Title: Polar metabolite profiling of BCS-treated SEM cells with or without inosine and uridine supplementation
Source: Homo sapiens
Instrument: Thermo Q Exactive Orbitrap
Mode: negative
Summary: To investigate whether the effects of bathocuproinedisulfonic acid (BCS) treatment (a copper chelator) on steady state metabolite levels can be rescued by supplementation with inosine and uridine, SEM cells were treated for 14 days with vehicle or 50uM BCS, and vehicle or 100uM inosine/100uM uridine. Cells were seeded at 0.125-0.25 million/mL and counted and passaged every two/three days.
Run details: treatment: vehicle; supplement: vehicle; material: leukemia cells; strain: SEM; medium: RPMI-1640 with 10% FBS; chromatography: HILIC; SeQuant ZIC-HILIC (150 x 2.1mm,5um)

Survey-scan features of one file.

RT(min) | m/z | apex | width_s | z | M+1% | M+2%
3.17 | 230.947 | 1.9e6 | 28 | - | - | -
3.19 | 94.996 | 2.8e6 | 8 | - | - | -
3.21 | 306.967 | 2.3e6 | 9 | - | - | -
3.23 | 151.982 | 6.0e6 | 8 | - | - | -
3.23 | 82.996 | 3.0e6 | 39 | - | - | -
3.24 | 87.996 | 2.5e6 | 6 | - | - | -
3.26 | 155.994 | 7.0e6 | 14 | - | - | -
3.26 | 153.989 | 2.6e6 | 7 | - | - | -
3.28 | 257.875 | 3.3e6 | 21 | - | - | -
3.28 | 492.932 | 2.3e6 | 24 | - | - | -
3.30 | 106.997 | 4.0e6 | 13 | - | - | -
3.32 | 257.959 | 2.8e6 | 20 | - | - | -
3.32 | 138.991 | 2.8e6 | 15 | - | - | -
3.34 | 154.994 | 1.8e6 | 6 | - | - | -
3.36 | 261.973 | 3.3e6 | 15 | - | - | -
3.38 | 164.019 | 2.4e6 | 57 | - | - | -
3.38 | 257.939 | 1.9e6 | 15 | - | - | -
3.40 | 229.959 | 6.0e6 | 79 | - | - | -
3.40 | 197.481 | 3.8e6 | 16 | - | - | -
3.40 | 258.011 | 3.0e6 | 29 | - | - | -
3.42 | 87.885 | 1.1e7 | 18 | - | - | -
3.42 | 107.992 | 8.4e6 | 108 | - | - | -
3.42 | 175.487 | 3.9e6 | 11 | - | - | -
3.42 | 394.915 | 2.3e6 | 13 | - | - | -
3.44 | 258.092 | 6.0e6 | 30 | - | - | -
3.44 | 395.173 | 3.5e6 | 29 | - | - | -
3.44 | 138.992 | 2.6e6 | 10 | - | - | -
3.46 | 87.996 | 4.0e6 | 9 | - | - | -
3.46 | 94.996 | 3.7e6 | 16 | - | - | -
3.47 | 258.096 | 4.1e6 | 13 | - | - | -
3.47 | 175.983 | 2.7e6 | 22 | - | - | -
3.49 | 129.021 | 5.6e6 | 14 | - | - | -
3.49 | 395.022 | 2.0e6 | 18 | - | - | -
3.51 | 124.995 | 1.1e7 | 101 | - | - | -
3.51 | 106.997 | 5.0e6 | 11 | - | - | -
3.51 | 395.180 | 3.8e6 | 9 | - | - | -
3.55 | 258.004 | 4.6e6 | 32 | - | - | -
3.55 | 395.007 | 3.4e6 | 26 | - | - | -
3.57 | 153.990 | 2.5e6 | 17 | - | - | -
3.59 | 138.987 | 3.6e8 | 30 | - | - | -
3.61 | 394.760 | 4.0e6 | 26 | - | - | -
3.61 | 106.997 | 3.9e6 | 15 | - | - | -
3.61 | 154.997 | 3.4e6 | 30 | - | - | -
3.63 | 233.977 | 1.9e6 | 38 | - | - | -
3.65 | 135.987 | 7.5e6 | 105 | - | - | -
3.65 | 215.988 | 1.8e6 | 39 | - | - | -
3.67 | 154.986 | 1.2e7 | 106 | - | - | -
3.67 | 123.996 | 4.9e6 | 84 | - | - | -
3.69 | 306.970 | 3.2e6 | 8 | - | - | -
3.69 | 262.983 | 2.9e6 | 14 | - | - | -
3.69 | 138.969 | 2.6e6 | 59 | - | - | -
3.69 | 259.963 | 2.1e6 | 20 | - | - | -
3.70 | 170.996 | 1.0e7 | 100 | - | - | -
3.70 | 151.982 | 8.4e6 | 31 | - | - | -
3.70 | 162.003 | 5.4e6 | 100 | - | - | -
3.70 | 257.951 | 3.9e6 | 8 | - | - | -
3.72 | 110.992 | 5.1e7 | 21 | 1 | 8 | -
3.72 | 258.008 | 4.4e6 | 15 | - | - | -
3.72 | 258.027 | 3.1e6 | 11 | - | - | -
3.72 | 395.015 | 3.0e6 | 17 | - | - | -
3.72 | 153.990 | 2.6e6 | 16 | - | - | -
3.72 | 138.992 | 2.4e6 | 6 | - | - | -
3.72 | 121.000 | 2.3e6 | 22 | - | - | -
3.72 | 394.908 | 2.2e6 | 11 | - | - | -
3.74 | 307.003 | 3.1e6 | 36 | - | - | -
3.76 | 138.021 | 2.4e7 | 39 | - | - | -
3.76 | 304.978 | 7.9e6 | 89 | 1 | 21 | -
3.78 | 168.985 | 8.8e6 | 110 | - | - | -
3.78 | 139.987 | 4.6e6 | 76 | - | - | -
3.78 | 207.983 | 2.6e6 | 86 | - | - | -
3.78 | 152.986 | 2.6e6 | 10 | - | - | -
3.80 | 232.974 | 2.4e7 | 103 | - | - | -
3.80 | 277.975 | 6.6e6 | 99 | - | - | -
3.80 | 228.997 | 4.2e6 | 33 | - | - | -
3.82 | 140.983 | 2.0e7 | 43 | - | - | -
3.82 | 301.011 | 5.8e6 | 63 | - | - | -
3.82 | 234.985 | 2.7e6 | 33 | - | - | -
3.82 | 257.935 | 2.1e6 | 28 | - | - | -
3.84 | 199.983 | 7.7e6 | 100 | - | - | -
3.84 | 124.988 | 3.7e6 | 16 | - | - | -
3.86 | 87.885 | 1.9e7 | 31 | - | - | -
3.86 | 153.989 | 3.2e6 | 9 | - | - | -
3.86 | 212.018 | 2.5e6 | 98 | - | - | -
3.86 | 422.997 | 2.3e6 | 10 | - | - | -
3.88 | 350.975 | 1.6e8 | 103 | - | - | -
3.88 | 138.021 | 2.6e7 | 16 | - | - | -
3.88 | 225.997 | 4.3e6 | 36 | - | - | -
3.88 | 88.106 | 2.7e6 | 79 | - | - | -
3.88 | 176.985 | 2.6e6 | 62 | - | - | -
3.90 | 139.991 | 3.0e7 | 100 | 1 | 8 | -
3.90 | 140.983 | 2.2e7 | 63 | - | - | -
3.90 | 234.970 | 4.0e6 | 64 | - | - | -
3.90 | 379.007 | 1.9e6 | 10 | - | - | -
3.92 | 110.992 | 5.5e7 | 7 | - | - | -
3.92 | 138.993 | 3.2e6 | 11 | - | - | -
3.92 | 121.000 | 2.7e6 | 24 | - | - | -
3.92 | 262.982 | 2.0e6 | 9 | - | - | -
3.92 | 241.974 | 2.0e6 | 16 | - | - | -
3.93 | 258.095 | 6.2e6 | 11 | - | - | -
3.93 | 258.003 | 4.6e6 | 32 | - | - | -
3.93 | 395.180 | 3.6e6 | 8 | - | - | -
3.93 | 353.974 | 3.1e6 | 67 | - | - | -
3.93 | 189.980 | 2.8e6 | 28 | - | - | -
3.93 | 169.996 | 2.1e6 | 17 | - | - | -
3.95 | 303.974 | 5.0e7 | 105 | - | - | -
3.95 | 257.868 | 8.2e6 | 17 | - | - | -
3.95 | 171.989 | 7.7e6 | 99 | - | - | -
3.95 | 201.992 | 6.4e6 | 94 | - | - | -
3.95 | 202.014 | 2.3e6 | 53 | - | - | -
3.95 | 154.997 | 2.2e6 | 13 | - | - | -
3.95 | 138.943 | 1.9e6 | 54 | - | - | -
3.97 | 169.993 | 1.3e8 | 105 | - | - | -
3.97 | 94.996 | 6.9e6 | 32 | - | - | -
3.97 | 106.997 | 4.8e6 | 13 | - | - | -
3.97 | 188.985 | 2.9e6 | 32 | - | - | -
3.97 | 173.007 | 2.4e6 | 74 | - | - | -
3.99 | 257.981 | 3.0e9 | 105 | 1 | 14 | 10
3.99 | 197.987 | 1.4e8 | 110 | - | - | -
3.99 | 275.979 | 6.6e7 | 105 | - | - | -
3.99 | 273.976 | 6.1e7 | 102 | - | - | -
3.99 | 122.992 | 5.9e7 | 98 | - | - | -
3.99 | 213.992 | 1.6e7 | 102 | - | - | -
3.99 | 230.982 | 9.3e6 | 102 | - | - | -
3.99 | 153.990 | 4.0e6 | 25 | - | - | -
4.01 | 229.987 | 2.8e8 | 105 | 1 | 13 | 10
4.01 | 110.992 | 5.5e7 | 20 | - | - | -
4.01 | 256.974 | 6.8e6 | 56 | - | - | -
4.01 | 175.011 | 5.8e6 | 82 | - | - | -
4.01 | 246.985 | 2.2e6 | 13 | - | - | -
4.03 | 257.995 | 2.3e7 | 105 | - | - | -
4.03 | 87.885 | 2.1e7 | 7 | - | - | -
4.03 | 215.995 | 8.4e6 | 85 | - | - | -
4.03 | 261.974 | 6.1e6 | 43 | - | - | -
4.03 | 258.011 | 3.5e6 | 17 | - | - | -
4.03 | 138.992 | 3.5e6 | 14 | - | - | -
4.03 | 200.014 | 2.4e6 | 99 | - | - | -
4.03 | 155.977 | 2.1e6 | 49 | - | - | -
4.05 | 258.092 | 8.5e6 | 22 | - | - | -
4.05 | 257.955 | 4.5e6 | 15 | - | - | -
4.05 | 394.915 | 2.8e6 | 13 | - | - | -
4.07 | 257.970 | 2.2e7 | 99 | - | - | -
4.07 | 153.994 | 1.7e7 | 84 | - | - | -
4.07 | 198.015 | 2.8e6 | 13 | - | - | -
4.07 | 235.978 | 2.4e6 | 78 | - | - | -
4.09 | 260.980 | 3.6e7 | 103 | - | - | -
4.09 | 200.018 | 2.6e7 | 99 | 1 | 14 | -
4.09 | 205.987 | 2.0e7 | 100 | - | - | -
4.09 | 198.991 | 1.2e7 | 103 | - | - | -
4.09 | 216.979 | 8.6e6 | 95 | - | - | -
4.09 | 94.996 | 5.3e6 | 24 | - | - | -
4.09 | 201.002 | 4.7e6 | 102 | - | - | -
4.09 | 243.985 | 2.8e6 | 44 | - | - | -
4.11 | 261.980 | 2.7e7 | 98 | - | - | -
4.11 | 174.003 | 3.8e6 | 28 | - | - | -
4.11 | 197.007 | 2.0e6 | 10 | - | - | -
4.13 | 227.005 | 1.9e7 | 102 | - | - | -
4.13 | 258.024 | 2.2e6 | 33 | - | - | -
4.15 | 138.987 | 4.2e8 | 77 | - | - | -
4.15 | 257.871 | 8.7e6 | 45 | - | - | -
4.15 | 204.979 | 8.1e6 | 92 | - | - | -
4.15 | 395.169 | 4.5e6 | 45 | - | - | -
4.15 | 395.007 | 4.1e6 | 23 | - | - | -
4.16 | 152.990 | 2.2e8 | 108 | - | - | -
4.16 | 233.982 | 1.7e7 | 98 | - | - | -
4.16 | 172.024 | 1.1e7 | 98 | 1 | 12 | -
4.16 | 228.979 | 7.1e6 | 60 | - | - | -
4.16 | 214.988 | 5.3e6 | 34 | - | - | -
4.16 | 262.983 | 3.3e6 | 26 | - | - | -
4.16 | 260.969 | 2.5e6 | 45 | - | - | -
4.16 | 197.992 | 2.4e6 | 55 | - | - | -
4.16 | 108.004 | 2.0e6 | 63 | - | - | -
4.18 | 124.000 | 7.0e6 | 78 | - | - | -
4.18 | 206.991 | 2.9e6 | 64 | - | - | -
4.18 | 151.995 | 2.4e6 | 17 | - | - | -
4.20 | 228.013 | 1.4e7 | 107 | - | - | -
4.20 | 245.982 | 1.1e7 | 99 | - | - | -
4.20 | 274.980 | 9.4e6 | 99 | - | - | -
4.20 | 226.009 | 5.2e6 | 99 | - | - | -
4.20 | 232.986 | 4.2e6 | 94 | - | - | -
4.24 | 306.967 | 4.8e6 | 21 | - | - | -
4.24 | 212.984 | 4.5e6 | 45 | - | - | -
4.24 | 261.988 | 2.0e6 | 8 | - | - | -
4.24 | 141.986 | 1.9e6 | 33 | - | - | -
4.26 | 242.982 | 1.9e7 | 101 | - | - | -
4.26 | 112.988 | 3.8e6 | 68 | - | - | -
4.26 | 198.003 | 3.6e6 | 86 | - | - | -
4.28 | 174.985 | 2.6e7 | 93 | - | - | -
4.30 | 276.988 | 2.6e7 | 84 | - | - | -
4.30 | 257.963 | 8.5e6 | 100 | - | - | -
4.30 | 394.930 | 7.2e6 | 16 | - | - | -
4.30 | 261.996 | 5.6e6 | 59 | - | - | -
4.30 | 138.993 | 3.3e6 | 14 | - | - | -
4.32 | 199.010 | 1.9e7 | 101 | - | - | -
4.32 | 258.008 | 5.2e6 | 15 | - | - | -
4.32 | 395.015 | 4.5e6 | 15 | - | - | -
4.32 | 307.003 | 3.3e6 | 31 | - | - | -
4.32 | 214.996 | 3.3e6 | 54 | - | - | -
4.32 | 215.988 | 2.2e6 | 13 | - | - | -
4.34 | 196.980 | 3.3e7 | 94 | - | - | -
4.34 | 260.987 | 2.6e7 | 103 | 1 | 8 | -
4.34 | 394.986 | 1.2e7 | 17 | - | - | -
4.36 | 189.993 | 3.5e6 | 71 | - | - | -
4.38 | 87.885 | 2.7e7 | 11 | - | - | -
4.38 | 257.959 | 4.8e6 | 23 | - | - | -
4.38 | 130.089 | 2.0e6 | 21 | - | - | -
4.39 | 260.992 | 3.5e7 | 86 | - | - | -
4.39 | 308.990 | 9.0e6 | 74 | - | - | -
4.39 | 197.481 | 4.5e6 | 17 | - | - | -
4.39 | 277.995 | 4.4e6 | 87 | - | - | -
4.39 | 258.011 | 3.4e6 | 8 | - | - | -
4.39 | 139.024 | 2.4e6 | 79 | - | - | -
4.41 | 257.967 | 2.0e7 | 101 | - | - | -
4.41 | 394.938 | 1.9e7 | 87 | - | - | -
4.41 | 217.987 | 1.0e7 | 100 | - | - | -
4.41 | 175.487 | 6.1e6 | 20 | - | - | -
4.41 | 197.978 | 4.2e6 | 41 | - | - | -
4.41 | 310.977 | 2.2e6 | 7 | - | - | -
4.43 | 258.088 | 5.4e6 | 34 | - | - | -
4.43 | 262.988 | 4.6e6 | 28 | - | - | -
4.43 | 395.168 | 4.1e6 | 41 | - | - | -
4.43 | 175.983 | 4.0e6 | 33 | - | - | -
4.43 | 257.955 | 3.0e6 | 13 | - | - | -
4.45 | 394.761 | 4.5e6 | 16 | - | - | -
4.45 | 154.998 | 3.6e6 | 45 | - | - | -
4.45 | 169.996 | 2.3e6 | 20 | - | - | -
4.47 | 87.885 | 2.9e7 | 5 | - | - | -
4.47 | 795.939 | 5.0e6 | 40 | - | - | -
4.47 | 106.997 | 4.9e6 | 14 | - | - | -
4.47 | 189.980 | 1.9e6 | 5 | - | - | -
4.49 | 153.994 | 1.3e7 | 5 | 1 | 19 | -
4.49 | 394.999 | 8.0e6 | 91 | - | - | -
4.49 | 394.755 | 6.9e6 | 63 | - | - | -
4.49 | 205.975 | 3.6e6 | 52 | - | - | -
4.51 | 151.982 | 9.6e6 | 56 | - | - | -
4.51 | 203.995 | 8.5e6 | 97 | - | - | -
4.51 | 258.092 | 7.5e6 | 46 | - | - | -
4.51 | 88.218 | 2.0e6 | 8 | - | - | -
4.53 | 351.979 | 2.3e7 | 99 | 1 | 15 | -
4.53 | 171.016 | 6.2e6 | 83 | - | - | -
4.53 | 134.008 | 3.4e6 | 93 | - | - | -
4.53 | 138.969 | 1.9e6 | 20 | - | - | -
4.55 | 110.992 | 5.3e7 | 6 | - | - | -
4.55 | 352.971 | 1.6e7 | 98 | - | - | -
4.55 | 155.994 | 1.4e7 | 85 | - | - | -
4.55 | 275.972 | 6.6e6 | 92 | - | - | -
4.55 | 395.175 | 6.0e6 | 37 | - | - | -
4.55 | 184.023 | 3.3e6 | 84 | - | - | -
4.55 | 152.986 | 2.6e6 | 18 | - | - | -
4.55 | 277.990 | 2.5e6 | 7 | - | - | -
4.57 | 790.941 | 6.5e8 | 63 | - | - | -
4.57 | 792.939 | 1.6e8 | 62 | - | - | -
4.57 | 397.963 | 4.3e7 | 87 | - | - | -
4.57 | 87.885 | 3.1e7 | 7 | - | - | -
4.57 | 185.970 | 5.3e6 | 95 | - | - | -
4.57 | 305.970 | 5.1e6 | 97 | - | - | -
4.59 | 306.985 | 5.4e8 | 99 | - | - | -
4.59 | 308.981 | 5.1e7 | 98 | 1 | 16 | -
4.59 | 257.992 | 1.7e7 | 87 | - | - | -
4.59 | 87.883 | 9.5e6 | 11 | - | - | -
4.59 | 398.956 | 6.1e6 | 61 | - | - | -
4.59 | 123.987 | 3.1e6 | 16 | - | - | -
4.59 | 88.108 | 2.8e6 | 48 | - | - | -
4.59 | 197.481 | 2.7e6 | 8 | - | - | -
4.61 | 231.983 | 2.7e7 | 99 | - | - | -
4.61 | 258.004 | 4.9e6 | 15 | - | - | -
4.61 | 259.970 | 4.4e6 | 88 | - | - | -
4.61 | 258.977 | 3.7e6 | 8 | - | - | -
4.61 | 189.980 | 2.5e6 | 14 | - | - | -
4.61 | 164.019 | 2.0e6 | 18 | - | - | -
4.61 | 228.008 | 1.9e6 | 82 | - | - | -
4.62 | 98.743 | 6.1e6 | 93 | - | - | -
4.62 | 177.980 | 4.1e6 | 85 | - | - | -
4.62 | 152.986 | 3.2e6 | 36 | - | - | -
4.64 | 394.965 | 3.0e9 | 95 | 1 | 16 | 8
4.64 | 153.994 | 1.5e7 | 15 | - | - | -
4.64 | 138.992 | 3.8e6 | 10 | - | - | -
4.64 | 257.952 | 3.8e6 | 8 | - | - | -
4.64 | 140.992 | 2.3e6 | 18 | - | - | -
4.64 | 78.906 | 1.8e6 | 92 | - | - | -
4.66 | 791.944 | 2.3e8 | 63 | - | - | -
4.66 | 307.989 | 7.1e7 | 99 | - | - | -
4.66 | 793.941 | 5.0e7 | 63 | 1 | 37 | -
4.66 | 398.967 | 5.5e6 | 77 | - | - | -
4.66 | 164.990 | 3.0e6 | 11 | - | - | -
4.66 | 168.047 | 2.9e6 | 59 | - | - | -
4.66 | 233.977 | 2.7e6 | 32 | - | - | -
4.68 | 153.998 | 2.7e8 | 98 | 1 | 7 | -
4.68 | 87.885 | 3.2e7 | 10 | - | - | -
4.68 | 87.997 | 9.8e6 | 59 | - | - | -
4.68 | 87.883 | 9.4e6 | 3 | - | - | -
4.68 | 88.107 | 4.1e6 | 52 | - | - | -
4.68 | 395.014 | 3.8e6 | 15 | - | - | -
4.70 | 394.922 | 4.3e6 | 10 | - | - | -
4.70 | 321.985 | 4.2e6 | 26 | - | - | -
4.70 | 241.974 | 2.2e6 | 48 | - | - | -
4.72 | 193.008 | 1.0e7 | 102 | - | - | -
4.72 | 394.930 | 7.6e6 | 29 | - | - | -
4.72 | 584.977 | 4.4e6 | 10 | - | - | -
4.72 | 394.762 | 4.2e6 | 10 | - | - | -
4.72 | 202.988 | 3.7e6 | 23 | - | - | -
4.72 | 153.990 | 2.6e6 | 23 | - | - | -
4.72 | 260.969 | 2.6e6 | 18 | - | - | -
4.74 | 153.994 | 1.3e7 | 17 | - | - | -
4.74 | 151.982 | 7.9e6 | 10 | - | - | -
4.74 | 138.991 | 4.2e6 | 22 | - | - | -
4.76 | 244.973 | 8.9e6 | 86 | - | - | -
4.76 | 257.959 | 5.5e6 | 13 | - | - | -
4.76 | 261.974 | 5.0e6 | 36 | - | - | -
4.76 | 232.993 | 4.7e6 | 9 | - | - | -
4.76 | 123.996 | 4.1e6 | 17 | - | - | -
4.76 | 138.993 | 2.8e6 | 16 | - | - | -
4.76 | 258.024 | 2.6e6 | 22 | - | - | -
4.76 | 235.978 | 2.5e6 | 7 | - | - | -
4.76 | 197.992 | 1.9e6 | 15 | - | - | -
4.76 | 215.988 | 1.9e6 | 22 | - | - | -
4.83 | 130.089 | 4.9e6 | 15 | - | - | -
4.83 | 812.923 | 4.3e6 | 6 | - | - | -
4.85 | 137.106 | 1.9e6 | 15 | - | - | -
4.87 | 258.004 | 2.4e6 | 18 | - | - | -
4.87 | 277.943 | 2.3e6 | 5 | - | - | -
4.87 | 147.031 | 1.9e6 | 16 | - | - | -
4.91 | 257.955 | 2.3e6 | 7 | - | - | -
4.91 | 394.915 | 1.9e6 | 8 | - | - | -
4.91 | 152.985 | 1.9e6 | 8 | - | - | -
4.97 | 306.967 | 2.3e6 | 16 | - | - | -
4.99 | 151.982 | 3.9e6 | 36 | - | - | -
4.99 | 258.008 | 2.4e6 | 8 | - | - | -
5.01 | 594.978 | 4.6e6 | 48 | 1 | 28 | -
5.01 | 106.997 | 1.8e6 | 10 | - | - | -
5.03 | 110.992 | 2.0e7 | 15 | - | - | -
5.05 | 395.007 | 2.1e6 | 43 | - | - | -
5.18 | 129.021 | 4.3e6 | 29 | - | - | -
5.20 | 394.755 | 3.0e6 | 9 | - | - | -
5.26 | 110.992 | 1.3e7 | 10 | - | - | -
5.28 | 625.951 | 1.2e7 | 3 | - | - | -
5.28 | 245.971 | 1.1e7 | 3 | - | - | -
5.28 | 277.943 | 1.1e7 | 7 | - | - | -
5.28 | 641.945 | 8.1e6 | 6 | - | - | -
5.28 | 138.021 | 8.0e6 | 18 | - | - | -
5.28 | 181.993 | 3.3e6 | 62 | - | - | -
5.28 | 410.959 | 2.9e6 | 6 | - | - | -
5.28 | 395.015 | 1.9e6 | 34 | - | - | -
5.32 | 395.170 | 2.6e6 | 13 | - | - | -
5.37 | 394.762 | 1.8e6 | 15 | - | - | -
5.39 | 177.041 | 3.9e6 | 19 | - | - | -
5.45 | 129.021 | 9.7e6 | 13 | - | - | -
5.49 | 394.751 | 2.0e6 | 15 | - | - | -
5.53 | 143.000 | 6.5e6 | 6 | - | - | -
5.58 | 89.024 | 1.2e7 | 37 | - | - | -
5.58 | 99.009 | 9.5e6 | 12 | - | - | -
5.60 | 143.000 | 1.1e7 | 5 | - | - | -
5.62 | 111.010 | 7.8e6 | 10 | - | - | -
5.62 | 112.989 | 7.4e6 | 9 | - | - | -
5.62 | 145.015 | 3.0e6 | 13 | - | - | -
5.68 | 111.010 | 8.9e6 | 10 | - | - | -
5.68 | 190.037 | 6.4e6 | 28 | - | - | -
5.70 | 129.021 | 2.8e7 | 32 | 1 | 6 | -
5.70 | 112.989 | 8.0e6 | 8 | 1 | 5 | -
5.72 | 173.010 | 1.8e7 | 29 | 1 | 7 | -
5.72 | 233.031 | 9.6e6 | 35 | 1 | 10 | -
5.72 | 99.009 | 9.4e6 | 12 | 1 | 7 | -
5.72 | 85.029 | 3.9e6 | 16 | 1 | 6 | -
5.72 | 145.015 | 3.2e6 | 6 | - | - | -
5.74 | 390.037 | 4.4e6 | 29 | - | - | -
5.74 | 347.026 | 3.4e6 | 20 | - | - | -
5.76 | 143.000 | 1.6e7 | 18 | - | - | -
5.76 | 391.033 | 1.5e7 | 31 | 1 | 17 | -
5.76 | 409.043 | 9.9e6 | 15 | 1 | 15 | 4
5.76 | 289.037 | 7.9e6 | 7 | 1 | 9 | -
5.76 | 586.992 | 4.5e6 | 62 | 1 | 25 | 13
5.76 | 102.020 | 2.8e6 | 29 | - | - | -
5.76 | 408.047 | 2.4e6 | 14 | - | - | -
5.76 | 245.971 | 2.3e6 | 5 | - | - | -
5.76 | 277.943 | 2.2e6 | 5 | - | - | -
5.76 | 599.019 | 2.1e6 | 5 | - | - | -
5.76 | 288.041 | 1.9e6 | 5 | - | - | -
5.78 | 89.024 | 1.1e7 | 6 | 1 | 4 | -
5.82 | 758.969 | 1.9e6 | 47 | 1 | 40 | -
5.89 | 128.037 | 2.2e6 | 23 | - | - | -
5.95 | 362.993 | 4.5e6 | 45 | 1 | 16 | -
5.95 | 275.013 | 3.8e6 | 46 | 1 | 16 | -
5.97 | 114.057 | 5.8e6 | 20 | - | - | -
6.05 | 259.977 | 1.4e7 | 5 | - | - | -
6.05 | 87.885 | 4.5e6 | 9 | - | - | -
6.05 | 273.976 | 3.4e6 | 5 | 1 | 13 | -
6.05 | 275.979 | 3.4e6 | 5 | - | - | -
6.05 | 122.992 | 2.4e6 | 5 | - | - | -
6.07 | 143.000 | 5.4e6 | 15 | - | - | -
6.07 | 128.037 | 3.3e6 | 10 | - | - | -
6.22 | 159.012 | 2.3e6 | 7 | - | - | -
6.24 | 275.041 | 5.6e6 | 17 | - | - | -
6.24 | 254.015 | 3.0e6 | 12 | 1 | 8 | -
6.24 | 275.021 | 2.8e6 | 12 | 1 | 12 | -
6.26 | 75.009 | 5.6e6 | 17 | 1 | 3 | -
6.30 | 189.022 | 2.1e6 | 14 | 1 | 7 | -
6.32 | 128.037 | 1.4e7 | 19 | 1 | 6 | -
6.36 | 219.032 | 2.4e6 | 14 | - | - | -
6.39 | 364.991 | 4.0e6 | 17 | 1 | 17 | -
6.41 | 323.062 | 6.7e6 | 35 | 1 | 12 | 3
6.43 | 461.074 | 4.2e6 | 22 | 1 | 18 | -
